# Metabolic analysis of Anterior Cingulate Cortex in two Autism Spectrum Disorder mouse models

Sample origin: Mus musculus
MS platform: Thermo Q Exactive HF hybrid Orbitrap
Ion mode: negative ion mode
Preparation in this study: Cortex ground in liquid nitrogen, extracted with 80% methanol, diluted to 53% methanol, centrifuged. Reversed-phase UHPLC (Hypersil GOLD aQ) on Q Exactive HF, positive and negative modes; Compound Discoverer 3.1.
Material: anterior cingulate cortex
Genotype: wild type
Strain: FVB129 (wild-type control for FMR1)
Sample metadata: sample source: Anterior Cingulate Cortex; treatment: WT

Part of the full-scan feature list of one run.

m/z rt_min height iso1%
225.9872 1.20 5.8e5 -
504.9154 1.20 5.4e5 -
357.9182 1.20 5.3e5 -
526.8977 1.20 5.3e5 -
422.9426 1.20 5.3e5 -
542.8712 1.20 5.1e5 -
219.9790 1.20 5.1e5 -
428.9764 1.20 4.7e5 -
301.0096 1.20 4.7e5 -
337.0123 1.20 4.2e5 -
232.0001 1.20 3.9e5 -
206.0024 1.20 3.8e5 -
319.9357 1.20 3.8e5 -
172.9000 1.20 3.7e5 -
227.9454 1.20 3.7e5 -
274.1054 1.20 3.4e5 -
361.9205 1.20 3.3e5 -
587.0317 1.20 3.2e5 -
245.9628 1.20 2.9e5 -
368.9824 1.20 2.7e5 -
195.0516 1.20 2.4e5 -
603.0050 1.20 1.7e5 -
276.9732 1.20 1.6e5 -
390.9644 1.21 1.2e6 -
161.0461 1.21 1.2e6 -
295.0019 1.21 1.1e6 -
330.9994 1.21 9.8e5 -
288.9755 1.21 9.2e5 -
433.9759 1.21 9.1e5 -
170.9028 1.21 8.6e5 -
199.9376 1.21 8.5e5 -
273.0006 1.21 8.3e5 -
315.0254 1.21 7.4e5 -
241.9611 1.21 7.1e5 -
165.0410 1.21 6.5e5 -
108.9024 1.21 5.4e5 -
302.9834 1.21 5.4e5 -
305.0696 1.21 5.0e5 -
317.8998 1.21 5.0e5 -
165.8378 1.21 4.6e5 -
110.8994 1.21 4.5e5 -
480.8714 1.21 4.5e5 -
344.9376 1.21 3.9e5 -
437.8595 1.21 3.8e5 -
211.9298 1.21 3.6e5 -
257.9351 1.21 3.3e5 -
125.0053 1.21 3.3e5 -
132.9469 1.21 3.2e5 -
453.8335 1.21 3.2e5 -
101.0248 1.21 3.2e5 -
117.0198 1.21 2.9e5 -
450.9587 1.21 2.9e5 -
118.9699 1.21 2.7e5 -
323.0791 1.21 2.7e5 -
466.9325 1.21 2.5e5 -
358.9940 1.21 2.4e5 -
210.9320 1.21 2.0e5 -
113.0249 1.21 1.6e5 -
131.0467 1.22 1.2e6 -
445.0546 1.22 1.1e6 -
218.9951 1.22 9.6e5 -
245.0438 1.22 7.7e5 -
116.9730 1.22 7.1e5 -
205.0180 1.22 7.0e5 -
105.0197 1.22 6.7e5 -
125.0073 1.22 6.3e5 -
161.9945 1.22 5.4e5 -
251.0326 1.22 5.2e5 -
220.9303 1.22 4.8e5 -
314.0980 1.22 4.1e5 -
346.9731 1.22 3.3e5 -
220.9924 1.22 3.3e5 -
300.0823 1.22 3.1e5 -
282.1204 1.22 3.1e5 -
160.0152 1.22 2.9e5 -
214.0496 1.22 2.9e5 -
106.9813 1.22 2.6e5 -
427.9924 1.22 2.5e5 -
330.0721 1.22 2.2e5 -
113.0361 1.22 2.1e5 -
439.0562 1.22 1.8e5 -
265.0212 1.23 1.1e6 -
124.9919 1.23 6.6e5 -
280.9955 1.23 6.1e5 -
325.1262 1.23 3.4e5 -
352.0538 1.23 3.3e5 -
267.0074 1.23 3.0e5 -
146.0594 1.23 2.5e5 -
644.0319 1.23 2.5e5 -
433.1145 1.23 2.4e5 -
628.0584 1.23 2.3e5 -
191.9953 1.23 2.0e5 -
288.0144 1.23 2.0e5 -
487.1016 1.23 1.9e5 -
235.0377 1.23 1.9e5 -
338.0382 1.23 1.4e5 -
313.1140 1.25 1.2e6 -
243.0395 1.25 1.2e6 -
170.0441 1.25 7.7e5 -
148.9806 1.25 6.9e5 -
286.1030 1.25 6.8e5 -
329.0881 1.25 6.2e5 -
272.0871 1.25 6.0e5 -
265.0485 1.25 4.7e5 -
213.0501 1.25 4.0e5 -
281.0229 1.25 3.7e5 -
156.0282 1.25 3.2e5 -
325.0431 1.25 3.0e5 -
256.0922 1.25 2.7e5 -
270.1081 1.25 2.3e5 -
303.9885 1.25 2.3e5 -
174.0891 1.25 2.2e5 -
279.0168 1.25 2.0e5 -
299.0987 1.25 1.7e5 -
205.9637 1.26 1.1e6 -
158.0076 1.26 7.8e5 -
200.0337 1.26 7.4e5 -
162.9576 1.26 7.3e5 -
186.0392 1.26 7.1e5 -
224.9583 1.26 7.1e5 -
232.0237 1.26 6.5e5 -
181.0724 1.26 4.5e5 -
186.0180 1.26 3.8e5 -
127.9970 1.26 3.4e5 -
202.0130 1.26 3.1e5 -
423.0204 1.26 2.5e5 -
309.0691 1.26 2.3e5 -
229.0260 1.26 2.3e5 -
127.0153 1.26 2.2e5 -
131.0830 1.26 2.2e5 -
385.9919 1.26 2.1e5 -
149.0462 1.26 1.0e5 -
294.0297 1.28 6.3e5 -
253.0313 1.28 5.8e5 -
216.0287 1.28 5.6e5 -
269.0053 1.28 5.5e5 -
351.0087 1.28 5.1e5 -
448.9863 1.28 4.8e5 -
230.0445 1.28 4.7e5 -
366.9825 1.28 4.2e5 -
172.9864 1.28 4.2e5 -
204.9659 1.28 4.1e5 -
464.9599 1.28 3.7e5 -
335.0347 1.28 3.7e5 -
298.9325 1.28 3.6e5 -
151.0617 1.28 2.4e5 -
396.9102 1.28 2.2e5 -
401.9660 1.28 1.9e5 -
422.0573 1.29 3.4e5 -
340.0540 1.29 3.1e5 -
520.0348 1.29 2.9e5 -
257.1125 1.29 2.1e5 -
271.9646 1.29 1.2e5 -
436.1663 1.31 1.2e6 -
241.0926 1.31 9.6e5 -
250.0218 1.31 9.5e5 -
271.1038 1.31 8.3e5 -
265.9958 1.31 8.2e5 -
310.1154 1.31 7.7e5 -
419.0477 1.31 5.9e5 -
199.0454 1.31 4.9e5 -
255.1082 1.31 4.9e5 -
225.1000 1.31 4.8e5 -
438.0315 1.31 4.5e5 -
188.0214 1.31 4.2e5 -
287.0773 1.31 3.7e5 -
394.0047 1.31 3.5e5 -
215.0193 1.31 2.7e5 -
203.9952 1.31 2.7e5 -
296.0273 1.31 2.5e5 -
271.0823 1.31 2.4e5 -
141.0100 1.31 1.9e5 -
385.9556 1.31 1.6e5 -
458.0758 1.31 1.4e5 -
280.1043 1.31 1.4e5 -
589.9997 1.31 1.3e5 -
589.9594 1.31 1.1e5 -
112.0521 1.32 1.2e6 -
294.0693 1.32 1.1e6 -
214.0243 1.32 1.1e6 -
505.9980 1.32 1.1e6 -
490.0240 1.32 1.0e6 16
239.1156 1.32 1.0e6 -
550.1177 1.32 9.8e5 -
397.0657 1.32 9.7e5 -
561.0721 1.32 9.4e5 -
365.1175 1.32 9.3e5 -
577.0464 1.32 8.7e5 -
423.9948 1.32 8.7e5 -
495.0433 1.32 8.2e5 -
256.0235 1.32 7.9e5 -
326.0172 1.32 7.9e5 -
247.0014 1.32 7.5e5 -
474.0500 1.32 6.1e5 -
226.0705 1.32 5.3e5 -
659.0494 1.32 5.3e5 -
588.0012 1.32 5.2e5 -
545.0983 1.32 5.1e5 -
376.0723 1.32 4.5e5 -
246.0036 1.32 4.4e5 -
188.0618 1.32 4.4e5 -
521.9718 1.32 3.4e5 -
465.0532 1.32 3.3e5 -
675.0236 1.32 3.3e5 -
593.0201 1.32 3.1e5 -
643.0755 1.32 3.1e5 -
588.0749 1.32 3.0e5 -
204.9796 1.32 2.8e5 -
347.9990 1.32 2.8e5 -
307.1148 1.32 2.7e5 -
476.0080 1.32 2.5e5 -
291.0080 1.32 2.4e5 -
491.9823 1.32 2.3e5 -
426.9820 1.32 2.2e5 -
378.0304 1.32 2.2e5 -
507.9967 1.32 2.2e5 -
442.9562 1.32 2.1e5 -
332.0253 1.32 1.9e5 -
344.9785 1.32 1.9e5 -
404.9991 1.32 1.6e5 -
445.9764 1.32 1.6e5 -
556.0528 1.32 1.5e5 -
285.9546 1.32 1.4e5 -
343.9809 1.32 1.4e5 -
363.9732 1.32 1.3e5 -
234.0478 1.32 1.3e5 -
267.1081 1.34 1.1e6 -
295.0337 1.34 5.0e5 -
603.9750 1.34 4.1e5 -
572.0270 1.34 4.1e5 -
244.9746 1.34 3.3e5 -
152.0446 1.34 3.2e5 -
196.0232 1.34 3.0e5 -
220.0834 1.34 2.7e5 -
670.0046 1.34 2.3e5 -
685.9785 1.34 2.1e5 -
243.9768 1.34 2.1e5 -
168.0186 1.34 2.1e5 -
119.0354 1.34 2.1e5 -
329.0047 1.34 2.0e5 -
409.9786 1.34 1.5e5 -
654.0299 1.34 1.3e5 -
701.9528 1.34 1.2e5 -
362.0515 1.35 3.7e5 -
291.0168 1.35 2.4e5 -
169.0123 1.35 2.3e5 -
489.9920 1.35 1.6e5 -
584.9806 1.35 1.3e5 -
573.9851 1.35 1.2e5 -
173.0097 1.37 1.2e6 -
222.0990 1.37 1.1e6 -
167.0217 1.37 1.1e6 -
341.1098 1.37 9.3e5 -
223.0830 1.37 6.6e5 -
163.0618 1.37 4.7e5 -
185.0436 1.37 3.9e5 -
196.9865 1.37 3.4e5 -
103.0405 1.37 3.1e5 -
111.0092 1.37 2.9e5 -
205.0359 1.37 2.5e5 -
455.0862 1.37 2.5e5 -
141.0225 1.37 2.4e5 -
156.9977 1.37 1.3e5 -
253.0935 1.37 1.2e5 -
142.9991 1.39 8.0e5 -
130.0515 1.39 7.7e5 -
233.0309 1.39 7.3e5 -
382.1016 1.39 5.3e5 -
145.0148 1.39 5.0e5 -
166.0184 1.39 3.4e5 -
255.0129 1.39 3.2e5 -
352.9902 1.39 3.1e5 -
178.0185 1.39 3.0e5 -
212.0547 1.39 3.0e5 -
228.0858 1.39 2.9e5 -
450.9675 1.39 2.9e5 -
270.9873 1.39 2.6e5 -
181.0119 1.39 2.6e5 -
696.9338 1.39 2.4e5 -
368.9640 1.39 2.1e5 -
243.0627 1.39 1.8e5 -
466.9410 1.39 1.7e5 -
330.8803 1.39 1.7e5 -
263.0585 1.39 1.6e5 -
412.8840 1.39 1.6e5 -
228.0288 1.39 1.5e5 -
112.9885 1.39 1.3e5 -
379.0461 1.39 1.3e5 -
632.9037 1.39 1.3e5 -
460.0593 1.39 1.1e5 -
728.8814 1.39 1.1e5 -
281.0692 1.39 1.1e5 -
390.9453 1.39 1.1e5 -
692.9161 1.39 1.0e5 -
115.0041 1.39 1.0e5 -
244.0600 1.39 1.0e5 -
305.0240 1.40 1.2e6 10
403.0012 1.40 1.2e6 14
214.0493 1.40 1.2e6 -
516.9522 1.40 1.1e6 13
500.9785 1.40 8.1e5 13
254.9685 1.40 8.1e5 -
532.9263 1.40 7.7e5 15
614.9300 1.40 5.7e5 17
496.9604 1.40 5.1e5 -
322.9562 1.40 5.1e5 -
404.9595 1.40 5.0e5 -
598.9561 1.40 4.7e5 20
420.9336 1.40 4.4e5 -
224.9789 1.40 3.7e5 -
387.0271 1.40 3.5e5 -
398.9829 1.40 3.3e5 -
485.0048 1.40 3.0e5 -
630.9041 1.40 3.0e5 -
209.0049 1.40 2.8e5 -
502.9365 1.40 2.8e5 -
388.9853 1.40 2.7e5 -
548.9002 1.40 2.5e5 37
338.9302 1.40 2.5e5 -
582.9819 1.40 2.5e5 -
712.9081 1.40 2.1e5 -
518.9104 1.40 2.1e5 -
476.0327 1.40 2.0e5 -
486.9625 1.40 1.9e5 -
394.0298 1.40 1.9e5 -
436.9081 1.40 1.8e5 -
584.9405 1.40 1.7e5 -
638.8913 1.40 1.6e5 -
492.0068 1.40 1.6e5 -
378.0560 1.40 1.6e5 -
296.0525 1.40 1.6e5 -
458.9679 1.40 1.6e5 -
680.9598 1.40 1.5e5 -
600.9136 1.40 1.5e5 -
396.9097 1.40 1.4e5 -
480.9864 1.40 1.4e5 -
693.9138 1.40 1.4e5 53
280.0788 1.40 1.3e5 -
256.9663 1.40 1.3e5 -
240.9528 1.40 1.1e5 -
588.8933 1.40 1.1e5 -
736.8687 1.40 1.1e5 -
144.9738 1.40 1.1e5 -
362.9489 1.40 1.1e5 -
540.9131 1.40 1.1e5 -
422.9311 1.40 1.0e5 -
185.0131 1.40 9.8e4 -
794.9111 1.40 9.8e4 -
497.9583 1.42 8.7e5 29
414.9570 1.42 8.5e5 -
450.9233 1.42 7.4e5 21
512.9342 1.42 7.0e5 -
399.9806 1.42 5.6e5 -
306.9823 1.42 5.1e5 -
392.9384 1.42 4.6e5 -
528.9082 1.42 4.0e5 -
376.9643 1.42 3.8e5 -
490.9161 1.42 3.7e5 -
474.9418 1.42 3.3e5 -
595.9360 1.42 3.3e5 39
611.9102 1.42 3.2e5 58
499.9167 1.42 3.1e5 -
401.9391 1.42 2.6e5 -
310.9351 1.42 2.5e5 -
481.9842 1.42 2.2e5 -
408.9124 1.42 2.1e5 -
610.9120 1.42 1.9e5 -
483.9426 1.42 1.8e5 42
498.9190 1.42 1.7e5 -
360.9904 1.42 1.6e5 -
556.8876 1.42 1.5e5 -
572.9188 1.42 1.4e5 -
579.9621 1.42 1.3e5 -
627.8839 1.42 1.3e5 56
482.9446 1.42 1.2e5 -
394.9363 1.42 1.1e5 -
510.8608 1.42 1.0e5 -
578.9636 1.42 1.0e5 -
670.8387 1.42 1.0e5 -
460.9260 1.42 1.0e5 -
431.9288 1.43 1.2e6 28
316.9796 1.43 1.0e6 -
529.9062 1.43 6.8e5 40
430.9309 1.43 5.1e5 -
140.9864 1.43 4.2e5 -
294.9611 1.43 3.8e5 -
416.9528 1.43 3.7e5 40
227.1019 1.43 3.6e5 -
318.9738 1.43 3.6e5 -
278.9872 1.43 2.6e5 -
594.9380 1.43 2.4e5 -
156.9549 1.43 2.3e5 -
654.8655 1.43 1.9e5 -
506.8898 1.43 1.3e5 -
709.8876 1.43 1.1e5 -
140.9887 1.45 3.6e5 -
141.0489 1.45 3.2e5 -
243.0758 1.45 2.3e5 -
156.9569 1.45 2.0e5 -
157.0283 1.45 1.8e5 -
